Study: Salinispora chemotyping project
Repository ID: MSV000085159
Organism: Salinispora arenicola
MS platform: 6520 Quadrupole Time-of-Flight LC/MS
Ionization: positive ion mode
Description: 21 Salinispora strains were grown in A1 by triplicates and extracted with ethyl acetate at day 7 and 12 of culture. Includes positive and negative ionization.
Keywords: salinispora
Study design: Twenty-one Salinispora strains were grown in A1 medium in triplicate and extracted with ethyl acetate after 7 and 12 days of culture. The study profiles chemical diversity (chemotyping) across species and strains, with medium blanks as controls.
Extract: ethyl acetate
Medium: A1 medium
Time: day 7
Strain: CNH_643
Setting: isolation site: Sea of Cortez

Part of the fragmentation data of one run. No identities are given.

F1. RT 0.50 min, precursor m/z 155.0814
110.0573 [0.642]
124.0364 [0.182]
127.0869 [1.000]
153.0653 [0.903]

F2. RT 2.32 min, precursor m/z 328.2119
114.0902 [1.000]
114.1158 [0.143]
121.9141 [0.066]
293.9868 [0.033]
314.8999 [0.033]

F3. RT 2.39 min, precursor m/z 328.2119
114.0908 [1.000]
114.1206 [0.057]
114.1465 [0.050]
212.1291 [0.119]

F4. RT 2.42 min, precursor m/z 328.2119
108.0791 [0.286]
114.0893 [1.000]
114.1949 [0.271]
114.3292 [0.115]
115.5748 [0.053]
179.0923 [0.122]
250.3723 [0.059]

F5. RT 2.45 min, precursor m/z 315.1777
162.1943 [0.112]
163.0708 [1.000]
163.1101 [0.027]
177.0882 [0.325]
178.0153 [0.152]
179.0996 [0.246]
183.0976 [0.053]
191.1173 [0.053]
237.8178 [0.057]
255.2160 [0.084]

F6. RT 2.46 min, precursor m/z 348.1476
116.0733 [0.144]
125.0578 [0.188]
125.0850 [0.028]
138.0900 [0.547]
138.1362 [0.036]
149.0916 [0.107]
177.0861 [0.120]
201.8420 [0.032]
207.0952 [0.233]
238.8743 [0.046]
240.1262 [0.287]
264.0831 [0.314]
284.1500 [0.109]
289.1267 [0.027]
330.1251 [0.336]
330.2352 [0.040]
332.1275 [0.041]
348.1492 [1.000]

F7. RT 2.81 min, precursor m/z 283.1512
177.0884 [1.000]
178.0721 [0.090]
207.0958 [0.369]
207.1325 [0.023]
207.2007 [0.030]
207.8015 [0.059]
253.1375 [0.193]

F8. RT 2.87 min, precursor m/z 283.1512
127.8870 [0.038]
177.0681 [0.262]
177.0872 [1.000]
177.1243 [0.105]
182.1196 [0.075]
267.7459 [0.048]

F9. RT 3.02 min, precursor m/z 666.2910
109.0992 [0.089]
133.0949 [0.993]
133.1259 [0.167]
135.1127 [0.110]
151.0696 [0.324]
173.0974 [0.974]
173.1738 [0.111]
173.1913 [0.184]
175.1155 [0.535]
175.1485 [0.423]
180.1068 [1.000]
180.1476 [0.078]
181.1217 [0.873]
189.1256 [0.335]
219.1349 [0.874]
259.0546 [0.479]
395.1178 [0.089]
395.1324 [0.111]

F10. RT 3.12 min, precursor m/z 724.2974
113.0600 [0.118]
155.1207 [0.041]
163.1061 [0.097]
175.1073 [0.069]
229.1137 [0.093]
279.1831 [0.047]
315.1840 [0.088]
424.1335 [0.052]
482.1762 [0.066]
602.2368 [0.044]
646.2562 [0.085]
648.2863 [0.050]
664.2783 [0.205]
665.2922 [0.156]
666.2856 [0.131]
706.2791 [0.148]
721.2665 [0.090]
724.2991 [1.000]

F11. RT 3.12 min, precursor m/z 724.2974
151.0766 [0.262]
153.0863 [0.504]
175.1226 [0.216]
179.1013 [0.797]
189.0802 [0.350]
191.1049 [0.273]
235.1637 [0.212]
247.1724 [0.374]
255.1685 [0.408]
271.1494 [0.310]
274.0661 [0.397]
297.1773 [0.378]
332.0747 [1.000]
540.1195 [0.331]
570.2450 [0.294]
588.2515 [0.256]
706.2515 [0.207]
724.2939 [0.958]

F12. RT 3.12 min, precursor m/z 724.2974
109.0634 [1.000]
121.0647 [0.265]
127.0411 [0.162]
137.0573 [0.130]
139.0768 [0.261]
151.0732 [0.906]
157.1001 [0.375]
159.1145 [0.485]
163.1105 [0.438]
175.1116 [0.237]
178.0950 [0.185]
191.1035 [0.405]
201.1168 [0.517]
209.1187 [0.510]
218.1236 [0.195]
332.0656 [0.223]
394.1297 [0.296]
540.1863 [0.124]

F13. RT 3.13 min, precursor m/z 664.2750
123.0798 [1.000]
137.0931 [0.203]
151.0760 [0.336]
179.1040 [0.746]
193.1259 [0.233]
209.1147 [0.405]
213.1096 [0.496]
274.0708 [0.467]
377.4613 [0.244]
422.1181 [0.140]
482.1730 [0.412]
495.2651 [0.112]
588.2466 [0.301]
606.2715 [0.297]
621.2740 [0.430]
621.3000 [0.130]
646.2473 [0.251]
664.2664 [0.360]

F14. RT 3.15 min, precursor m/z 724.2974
123.0722 [0.356]
151.0748 [0.600]
163.1097 [0.129]
173.0942 [0.347]
191.1030 [0.193]
274.0663 [0.434]
279.1732 [0.128]
315.1844 [0.180]
330.1022 [0.226]
451.2278 [0.414]
538.1754 [0.157]
588.2557 [0.261]
589.2426 [0.126]
606.2735 [0.463]
646.2734 [0.142]
648.2816 [0.236]
664.2761 [0.702]
724.2976 [1.000]

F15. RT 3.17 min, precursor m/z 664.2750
109.0639 [0.363]
109.1018 [0.511]
109.1356 [0.067]
124.0843 [0.582]
124.1295 [0.055]
124.1450 [0.051]
135.1139 [0.246]
135.1370 [0.073]
163.1103 [1.000]
163.1441 [0.112]
163.1619 [0.043]
175.1073 [0.090]
216.8274 [0.061]
257.0426 [0.202]
314.1347 [0.049]
336.0847 [0.129]
505.2190 [0.061]
528.8512 [0.055]

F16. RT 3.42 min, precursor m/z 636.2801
163.1141 [0.310]
185.0907 [0.151]
219.1341 [0.068]
335.1885 [0.070]
337.2120 [0.111]
373.2074 [0.071]
398.1199 [0.137]
456.1635 [0.338]
554.2667 [0.186]
554.3067 [0.078]
572.2629 [0.238]
583.2546 [0.143]
600.2603 [1.000]
600.3684 [0.095]
601.2644 [0.234]
618.2604 [0.394]
619.2986 [0.070]
636.2774 [0.195]

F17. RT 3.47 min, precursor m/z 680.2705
135.0803 [0.191]
151.0759 [1.000]
155.1041 [0.462]
176.0661 [0.096]
231.1363 [0.138]
249.1440 [0.554]
282.1579 [0.229]
288.0568 [0.424]
288.0759 [0.140]
288.3011 [0.315]
290.0734 [0.224]
326.6533 [0.149]
410.1196 [0.849]
410.1999 [0.074]
442.1468 [0.120]
554.4893 [0.096]
620.2507 [0.131]
645.2645 [0.097]

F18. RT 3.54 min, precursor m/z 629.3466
177.0862 [0.944]
207.0986 [1.000]
208.0989 [0.028]
253.1361 [0.308]
420.0962 [0.057]
436.3484 [0.047]

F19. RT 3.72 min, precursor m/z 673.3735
177.0921 [0.084]
207.0990 [0.549]
207.1413 [0.023]
283.1088 [0.073]
283.1514 [1.000]
283.2204 [0.024]
283.7054 [0.026]
284.0372 [0.035]
284.1509 [0.249]
284.1838 [0.054]
295.0558 [0.035]
359.2026 [0.211]
360.2021 [0.047]
597.8813 [0.070]

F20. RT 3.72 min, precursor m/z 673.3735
177.0881 [1.000]
177.1248 [0.092]
177.1620 [0.029]
200.1536 [0.070]
207.0990 [0.394]
221.1579 [0.021]
283.1557 [0.127]
283.2343 [0.045]
430.1631 [0.026]
527.2120 [0.024]

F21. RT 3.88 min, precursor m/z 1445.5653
620.2855 [0.030]
734.2761 [1.000]
735.0667 [0.027]
735.2393 [0.022]
735.2812 [0.168]
735.7019 [0.024]
1437.7645 [0.029]
1445.5634 [0.131]

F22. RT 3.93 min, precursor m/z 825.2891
182.9470 [0.024]
214.9510 [0.034]
271.1621 [0.086]
390.1202 [0.045]
426.0377 [0.029]
523.1241 [0.189]
610.1790 [0.016]
729.9461 [0.024]
775.2551 [0.116]
775.5268 [0.032]
790.6711 [0.040]
793.2679 [0.442]
793.4694 [0.072]
793.7244 [0.038]
794.2216 [0.042]
794.2531 [0.273]
820.0647 [0.034]
825.2820 [1.000]

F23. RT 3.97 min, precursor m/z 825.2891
374.0685 [0.083]
400.9262 [0.054]
460.4482 [0.023]
463.2454 [0.080]
467.0936 [0.057]
523.1078 [0.168]
610.1703 [0.147]
610.2047 [0.043]
649.4978 [0.023]
733.2311 [0.092]
776.2731 [0.057]
793.2618 [0.463]
793.4548 [0.046]
794.2603 [0.072]
794.6516 [0.056]
807.2607 [0.056]
808.4403 [0.086]
825.2910 [1.000]

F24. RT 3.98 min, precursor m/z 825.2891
123.0572 [0.258]
137.0977 [0.583]
151.0713 [0.455]
163.1148 [0.182]
199.1451 [1.000]
233.1466 [0.461]
338.1025 [0.460]
354.9897 [0.272]
373.0370 [0.204]
374.2470 [0.340]
391.0651 [0.212]
401.0391 [0.547]
401.0894 [0.106]
466.0652 [0.129]
495.1103 [0.076]
496.1118 [0.295]
716.2337 [0.075]
747.2468 [0.170]

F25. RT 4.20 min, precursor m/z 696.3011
109.0639 [0.088]
191.9890 [0.036]
290.3468 [0.025]
446.1653 [0.102]
586.2503 [0.117]
659.8041 [0.070]
660.0578 [0.046]
660.1933 [0.024]
661.6769 [0.027]
664.2730 [1.000]
664.4725 [0.029]
665.2726 [0.212]
665.3159 [0.074]
665.3804 [0.108]
665.6031 [0.025]
671.1411 [0.040]
691.1171 [0.023]
696.2971 [0.356]

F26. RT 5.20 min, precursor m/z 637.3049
167.0932 [0.526]
167.1166 [0.109]
167.1471 [0.040]
168.0426 [0.037]
227.1857 [0.056]
260.3053 [0.044]
300.3150 [0.032]
317.9949 [0.037]
334.1292 [0.057]
383.9178 [0.056]
493.5010 [0.044]
511.7630 [0.044]
581.2444 [0.633]
581.3131 [0.081]
582.2350 [0.139]
582.2614 [0.038]
591.8303 [0.050]
637.3070 [1.000]
